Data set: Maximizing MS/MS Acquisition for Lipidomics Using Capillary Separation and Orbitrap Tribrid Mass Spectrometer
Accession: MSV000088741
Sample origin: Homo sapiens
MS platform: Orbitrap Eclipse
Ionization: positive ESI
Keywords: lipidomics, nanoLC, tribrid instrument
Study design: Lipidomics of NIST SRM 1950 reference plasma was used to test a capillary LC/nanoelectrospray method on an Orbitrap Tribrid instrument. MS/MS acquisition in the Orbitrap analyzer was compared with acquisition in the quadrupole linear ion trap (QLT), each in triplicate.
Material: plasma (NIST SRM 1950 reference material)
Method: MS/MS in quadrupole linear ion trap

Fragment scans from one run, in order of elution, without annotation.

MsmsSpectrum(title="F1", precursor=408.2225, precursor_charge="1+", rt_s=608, peakList={
    56.898: 24,
    58.923: 17,
    71.030: 33,
    81.033: 21,
    85.103: 61,
    95.094: 36,
    97.056: 36,
    101.011: 21,
    102.052: 32,
    113.149: 43,
    115.141: 28,
    121.137: 17,
    123.054: 100,
    124.999: 17,
    134.993: 19,
    141.145: 81,
    143.125: 37,
    167.127: 29,
    183.995: 30,
    199.095: 26,
    202.074: 61,
    215.999: 22,
    247.128: 17,
    302.084: 22,
    312.038: 17,
    320.180: 24,
    348.156: 34,
    390.100: 25
})

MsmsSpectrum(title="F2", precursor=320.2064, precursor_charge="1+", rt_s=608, peakList={
    55.035: 24,
    57.033: 47,
    68.990: 32,
    80.992: 34,
    82.933: 23,
    84.088: 48,
    85.054: 39,
    97.096: 52,
    99.025: 100,
    108.948: 20,
    111.072: 36,
    113.046: 91,
    115.071: 33,
    120.962: 60,
    121.911: 36,
    126.037: 20,
    134.942: 45,
    138.133: 22,
    145.034: 44,
    159.017: 27,
    164.949: 23,
    202.127: 64,
    215.031: 24,
    246.063: 22,
    261.071: 21,
    278.203: 48,
    285.239: 25,
    302.170: 76
})

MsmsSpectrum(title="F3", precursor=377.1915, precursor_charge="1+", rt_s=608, peakList={
    54.921: 32,
    55.892: 65,
    56.972: 9,
    81.062: 13,
    83.051: 35,
    84.003: 73,
    86.056: 17,
    94.997: 11,
    102.085: 18,
    107.062: 22,
    112.046: 22,
    114.988: 32,
    122.066: 37,
    123.094: 75,
    124.062: 14,
    125.161: 46,
    139.082: 10,
    140.064: 10,
    149.016: 10,
    170.107: 22,
    184.069: 46,
    202.093: 20,
    234.119: 100,
    302.237: 16,
    317.101: 9,
    335.072: 45,
    335.384: 9,
    359.142: 20
})

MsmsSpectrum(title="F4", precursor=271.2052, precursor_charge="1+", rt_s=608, peakList={
    54.940: 25,
    56.900: 47,
    81.043: 36,
    83.072: 29,
    88.038: 25,
    95.101: 31,
    99.030: 22,
    109.015: 34,
    111.149: 23,
    121.086: 40,
    123.097: 43,
    133.012: 22,
    142.062: 30,
    144.994: 41,
    146.990: 21,
    153.065: 27,
    157.043: 24,
    159.075: 33,
    169.175: 61,
    171.026: 27,
    183.002: 27,
    197.058: 100,
    211.095: 45,
    213.195: 47,
    215.010: 21,
    225.123: 36,
    243.056: 24,
    253.135: 88
})

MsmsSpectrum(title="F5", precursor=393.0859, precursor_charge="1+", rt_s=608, peakList={
    56.961: 7,
    81.021: 2,
    83.052: 19,
    99.001: 2,
    102.091: 2,
    121.122: 1,
    123.105: 3,
    141.067: 2,
    142.161: 1,
    143.082: 2,
    145.039: 1,
    148.996: 2,
    151.032: 3,
    159.020: 3,
    162.971: 3,
    174.900: 4,
    180.924: 1,
    202.023: 3,
    227.029: 2,
    239.183: 2,
    261.064: 1,
    284.960: 1,
    319.193: 1,
    333.199: 2,
    337.017: 100,
    337.777: 1,
    375.235: 1,
    376.019: 2
})

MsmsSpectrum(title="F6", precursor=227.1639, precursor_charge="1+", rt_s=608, peakList={
    54.961: 100,
    56.977: 8,
    66.973: 3,
    69.036: 10,
    71.020: 2,
    72.965: 19,
    81.086: 7,
    83.048: 48,
    84.058: 3,
    84.995: 5,
    92.983: 3,
    95.134: 11,
    99.125: 2,
    100.029: 2,
    107.032: 7,
    109.100: 10,
    111.100: 3,
    121.084: 8,
    123.139: 6,
    125.118: 3,
    135.125: 4,
    139.126: 2,
    149.115: 3,
    151.063: 7,
    171.122: 2,
    181.124: 3,
    191.068: 2,
    209.218: 5
})

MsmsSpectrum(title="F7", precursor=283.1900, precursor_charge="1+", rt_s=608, peakList={
    54.911: 13,
    56.949: 2,
    69.040: 1,
    71.041: 1,
    81.001: 1,
    83.055: 1,
    85.115: 1,
    88.058: 41,
    95.058: 1,
    97.069: 1,
    111.075: 1,
    123.127: 2,
    142.044: 100,
    177.065: 1,
    208.970: 1,
    265.155: 2
})

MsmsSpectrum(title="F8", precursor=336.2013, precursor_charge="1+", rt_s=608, peakList={
    57.004: 22,
    58.004: 38,
    58.969: 21,
    70.970: 20,
    80.987: 50,
    85.063: 48,
    95.029: 21,
    98.970: 22,
    100.876: 18,
    102.015: 55,
    111.103: 21,
    113.104: 20,
    115.090: 25,
    120.891: 27,
    122.075: 45,
    123.101: 97,
    148.956: 23,
    160.992: 20,
    171.114: 36,
    184.162: 27,
    202.088: 100,
    204.061: 25,
    245.020: 21,
    258.077: 26,
    259.117: 20,
    312.749: 16,
    317.939: 21,
    318.299: 20
})

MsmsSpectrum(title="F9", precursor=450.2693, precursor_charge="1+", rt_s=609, peakList={
    57.043: 3,
    83.056: 5,
    84.080: 4,
    97.095: 4,
    98.976: 4,
    102.096: 6,
    113.055: 2,
    119.118: 3,
    120.161: 2,
    123.088: 8,
    132.985: 3,
    135.102: 3,
    136.018: 2,
    184.138: 4,
    197.994: 3,
    202.165: 6,
    216.176: 3,
    284.225: 4,
    284.771: 4,
    285.187: 3,
    335.095: 2,
    337.036: 38,
    338.066: 51,
    355.207: 3,
    376.226: 2,
    393.092: 29,
    394.060: 100,
    415.219: 3
})

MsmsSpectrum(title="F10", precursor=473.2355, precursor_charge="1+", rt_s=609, peakList={
    102.129: 50,
    119.123: 78,
    123.119: 100,
    124.054: 15,
    132.957: 25,
    135.059: 15,
    137.089: 29,
    142.039: 12,
    143.055: 24,
    164.952: 19,
    184.138: 20,
    191.189: 15,
    193.141: 21,
    196.994: 25,
    202.095: 34,
    211.007: 17,
    216.083: 34,
    259.223: 13,
    267.160: 16,
    283.090: 14,
    285.179: 24,
    335.244: 15,
    373.246: 16,
    385.057: 19,
    413.214: 24,
    429.056: 17,
    446.429: 17,
    455.102: 15
})

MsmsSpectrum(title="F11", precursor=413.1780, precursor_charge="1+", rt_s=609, peakList={
    56.938: 16,
    68.939: 18,
    81.069: 23,
    83.010: 21,
    84.997: 19,
    95.088: 17,
    102.022: 18,
    110.988: 24,
    119.152: 46,
    123.128: 73,
    128.989: 17,
    133.041: 100,
    135.064: 18,
    143.034: 24,
    147.078: 18,
    149.102: 17,
    184.145: 28,
    197.031: 20,
    202.091: 51,
    206.094: 19,
    209.065: 15,
    227.063: 14,
    239.132: 17,
    267.108: 24,
    281.208: 15,
    285.220: 14,
    301.100: 32,
    395.013: 16
})

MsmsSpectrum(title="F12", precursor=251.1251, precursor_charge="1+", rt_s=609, peakList={
    56.918: 12,
    58.966: 100,
    67.009: 4,
    81.028: 7,
    83.069: 5,
    89.059: 5,
    93.101: 4,
    95.093: 13,
    98.955: 28,
    105.048: 5,
    107.050: 6,
    109.065: 5,
    120.069: 8,
    121.075: 7,
    123.061: 7,
    131.075: 6,
    133.090: 6,
    135.099: 4,
    145.102: 4,
    149.011: 41,
    153.034: 7,
    163.004: 5,
    173.032: 4,
    177.048: 7,
    191.027: 7,
    205.165: 8,
    209.108: 5,
    233.101: 16
})
